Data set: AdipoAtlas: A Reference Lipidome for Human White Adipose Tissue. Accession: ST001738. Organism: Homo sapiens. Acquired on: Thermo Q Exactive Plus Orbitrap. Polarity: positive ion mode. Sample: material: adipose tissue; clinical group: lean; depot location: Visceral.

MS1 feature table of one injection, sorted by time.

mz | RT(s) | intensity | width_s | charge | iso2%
211.133 | 41 | 2.5e6 | 7 | - | -
363.311 | 41 | 2.3e6 | 9 | - | -
237.133 | 41 | 1.6e6 | 9 | - | -
474.274 | 41 | 1.5e6 | 9 | - | -
197.117 | 41 | 1.5e6 | 6 | - | -
184.082 | 41 | 1.5e6 | 4 | - | -
445.387 | 41 | 1.3e6 | 4 | - | -
444.332 | 41 | 1.3e6 | 5 | - | -
200.201 | 41 | 1.3e6 | 7 | - | -
425.288 | 41 | 1.2e6 | 4 | - | -
326.269 | 41 | 1.1e6 | 7 | - | -
305.269 | 42 | 2.5e6 | 9 | - | -
333.300 | 42 | 2.3e6 | 9 | - | -
610.416 | 42 | 2.3e6 | 13 | - | -
554.390 | 42 | 1.9e6 | 10 | - | -
349.295 | 42 | 1.9e6 | 9 | - | -
364.342 | 42 | 1.9e6 | 9 | - | -
655.446 | 42 | 1.2e6 | 12 | - | -
360.238 | 42 | 1.0e6 | 12 | - | -
414.322 | 42 | 2.2e6 | 9 | - | -
252.217 | 42 | 1.8e6 | 9 | - | -
335.279 | 42 | 1.6e6 | 9 | - | -
351.330 | 42 | 1.4e6 | 8 | - | -
312.165 | 42 | 1.1e6 | 3 | - | -
196.118 | 43 | 3.0e6 | 8 | - | -
206.079 | 43 | 8.2e5 | 2 | - | -
306.243 | 44 | 2.9e6 | 8 | - | -
458.348 | 44 | 2.8e6 | 10 | - | -
245.129 | 44 | 1.9e6 | 9 | - | -
441.788 | 44 | 1.5e6 | 4 | - | -
340.285 | 44 | 1.0e6 | 13 | - | -
486.479 | 44 | 8.7e5 | 3 | - | -
254.160 | 44 | 1.4e6 | 9 | - | -
279.217 | 44 | 1.1e6 | 5 | - | -
353.309 | 44 | 8.6e5 | 3 | - | -
272.258 | 44 | 7.7e5 | 3 | - | -
220.170 | 44 | 6.7e5 | 3 | - | -
538.432 | 45 | 2.3e6 | 11 | - | -
244.206 | 45 | 1.5e6 | 4 | - | -
598.416 | 45 | 1.2e6 | 7 | - | -
